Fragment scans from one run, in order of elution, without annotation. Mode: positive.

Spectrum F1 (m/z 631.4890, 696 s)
631.482	100
629.371	49
529.170	20
263.250	19
274.963	19
101.074	18
197.073	18
380.244	18
304.270	17
586.399	17
209.975	16
293.878	16
350.346	15
629.628	15

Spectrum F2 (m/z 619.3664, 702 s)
619.361	100
264.265	49
186.121	31
262.253	31
312.304	28
107.052	27
258.233	24
63.926	22
449.421	21
535.164	21
349.205	21
405.249	20
361.238	20
458.012	20

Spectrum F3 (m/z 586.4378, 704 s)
474.314	100
475.315	32
530.375	29
418.251	27
531.378	20
586.439	16
362.187	10
419.249	10
163.143	7
109.072	7
286.162	6
342.050	6
245.222	5
474.091	5

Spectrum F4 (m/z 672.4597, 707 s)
672.460	100
399.326	59
276.160	48
274.143	37
400.326	24
398.338	22
191.059	19
531.371	12
145.103	11
247.235	11
670.501	10
474.307	9
530.377	9
586.430	9

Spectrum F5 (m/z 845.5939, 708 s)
260.164	100
261.166	31
843.612	16
226.948	12
194.120	12
258.157	12
184.073	12
610.424	11
385.190	11
845.605	11
145.086	10
283.261	10
291.867	10
788.504	10

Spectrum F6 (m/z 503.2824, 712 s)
503.280	100
399.228	29
457.275	18
155.012	17
501.360	15
155.074	13
399.324	13
332.141	12
500.580	12
272.240	12
457.357	11
222.117	11
500.260	11
368.353	10

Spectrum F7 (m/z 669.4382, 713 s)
669.437	100
399.328	70
276.160	55
398.345	24
274.147	21
191.059	19
246.147	14
163.135	13
281.178	12
87.046	12
186.093	12
219.211	11
277.027	11
666.588	11

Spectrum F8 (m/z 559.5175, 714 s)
559.517	100
515.316	24
305.291	14
457.272	13
501.472	13
195.100	12
266.272	12
322.104	11
543.530	11
556.316	11
369.263	11
412.254	11
506.725	11
534.324	11

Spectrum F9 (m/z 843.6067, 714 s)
843.609	100
260.164	54
840.619	34
711.437	30
167.058	27
784.579	26
565.284	26
780.539	25
117.091	25
340.252	24
591.389	24
706.959	24
757.613	24
145.094	24

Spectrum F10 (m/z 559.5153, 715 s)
559.512	100
515.313	19
254.275	17
123.042	15
161.898	15
343.169	15
347.284	15
284.280	14
323.944	14
290.250	14
337.200	14
219.067	13
478.178	13
282.273	13

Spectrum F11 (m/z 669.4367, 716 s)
276.160	100
399.326	63
87.043	46
281.175	31
398.335	31
400.327	27
274.138	27
669.436	26
185.135	24
217.086	22
257.139	22
207.182	21
666.601	21
270.178	20

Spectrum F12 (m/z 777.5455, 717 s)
777.552	100
775.532	39
285.097	32
341.153	23
717.652	20
162.106	20
89.060	19
665.424	19
133.086	18
296.186	18
271.113	18
277.166	18
453.272	17
199.141	17

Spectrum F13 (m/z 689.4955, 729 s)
689.497	100
399.327	29
687.476	26
274.144	24
686.481	22
290.177	20
400.326	18
670.441	16
644.451	15
162.057	13
276.159	13
577.378	13
277.157	12
687.664	11

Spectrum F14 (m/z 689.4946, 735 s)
689.494	100
276.161	20
290.178	15
399.322	14
465.241	12
687.486	12
686.473	10
578.372	10
577.372	9
579.378	9
416.319	8
155.922	8
257.145	8
166.098	7

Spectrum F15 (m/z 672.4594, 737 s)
672.461	100
276.158	48
399.323	30
670.452	20
277.159	17
274.143	15
175.065	14
581.431	12
669.331	9
252.272	9
358.255	8
392.201	8
145.086	8
135.111	7

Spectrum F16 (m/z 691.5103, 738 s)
691.512	100
689.492	34
579.386	14
577.370	11
645.471	9
246.148	6
467.262	6
644.508	6
578.366	5
644.545	5
270.188	5
506.701	4
644.466	4
247.258	4

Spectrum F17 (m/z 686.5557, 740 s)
241.071	100
644.472	69
276.162	64
242.073	60
239.058	60
670.449	57
290.176	54
399.319	52
274.143	45
400.331	44
645.458	39
275.147	39
578.363	38
246.151	36

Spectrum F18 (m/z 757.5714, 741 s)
757.565	100
184.074	22
359.025	20
429.087	17
300.062	15
281.049	14
355.073	10
646.433	10
416.034	10
645.439	10
240.091	10
247.240	10
375.279	10
243.947	9

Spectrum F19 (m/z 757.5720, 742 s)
757.572	100
184.077	22
299.062	14
415.223	11
164.007	11
645.440	10
647.453	10
645.542	9
201.113	9
111.094	8
149.051	8
195.006	8
217.104	8
691.505	8

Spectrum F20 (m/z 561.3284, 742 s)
559.518	100
561.325	35
559.383	32
308.297	22
310.317	19
515.319	17
198.085	16
359.236	14
530.233	14
282.290	13
310.968	12
493.001	12
90.975	11
246.909	11

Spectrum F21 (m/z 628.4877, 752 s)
560.501	100
561.500	58
562.506	18
244.861	9
344.946	8
90.976	8
626.615	8
212.091	8
349.810	8
561.857	7
425.209	7
568.492	7
275.174	7
237.225	7

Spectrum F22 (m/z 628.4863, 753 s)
560.500	100
561.500	51
562.502	20
561.587	13
322.710	10
568.325	8
132.140	7
429.086	7
561.299	7
280.192	7
265.020	7
346.346	7
172.139	7
562.577	7

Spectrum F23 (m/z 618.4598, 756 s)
560.500	100
561.501	34
615.581	26
562.502	24
540.003	21
294.270	18
616.133	18
130.160	17
80.948	16
559.503	16
260.157	15
311.292	14
545.783	14
490.676	14

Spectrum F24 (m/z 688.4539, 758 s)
560.500	100
561.510	53
276.155	41
686.430	40
275.146	30
685.432	24
261.170	22
415.318	22
688.460	20
686.604	19
550.495	17
274.142	17
447.084	17
685.977	17

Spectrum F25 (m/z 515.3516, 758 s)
515.353	100
256.266	33
512.517	16
96.083	14
284.265	14
195.105	14
264.263	13
396.773	13
349.055	13
328.218	12
245.844	12
121.067	11
226.894	11
267.063	11

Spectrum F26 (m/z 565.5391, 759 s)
264.269	100
265.274	39
282.280	31
252.267	16
299.299	9
310.308	9
93.071	7
252.237	7
547.512	7
563.375	7
263.253	7
231.277	7
546.528	7
302.334	6

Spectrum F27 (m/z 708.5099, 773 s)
663.452	100
607.391	88
551.331	54
664.458	38
608.390	34
495.266	33
705.542	25
496.252	20
609.406	18
552.332	17
322.160	17
288.145	16
665.456	15
694.648	14

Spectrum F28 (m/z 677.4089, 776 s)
551.329	100
607.390	75
495.266	73
663.452	60
552.333	26
608.395	18
664.459	14
496.267	13
439.206	11
677.407	7

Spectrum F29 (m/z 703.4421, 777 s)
701.407	100
700.495	54
607.387	32
495.271	30
184.074	28
663.455	25
551.327	25
701.504	22
462.292	21
304.158	20
320.220	19
399.320	19
398.269	18
191.068	18

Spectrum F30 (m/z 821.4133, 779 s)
685.431	100
686.444	22
155.161	17
686.596	16
687.444	16
160.118	14
131.067	13
609.802	12
197.118	11
685.636	11
158.097	10
156.138	10
112.108	10
161.014	10

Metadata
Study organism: Homo sapiens
MS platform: maXis
Preparation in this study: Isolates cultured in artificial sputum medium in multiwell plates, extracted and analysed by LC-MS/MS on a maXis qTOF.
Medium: artificial sputum medium
Material: culture
Project: CF Strains ASM Media
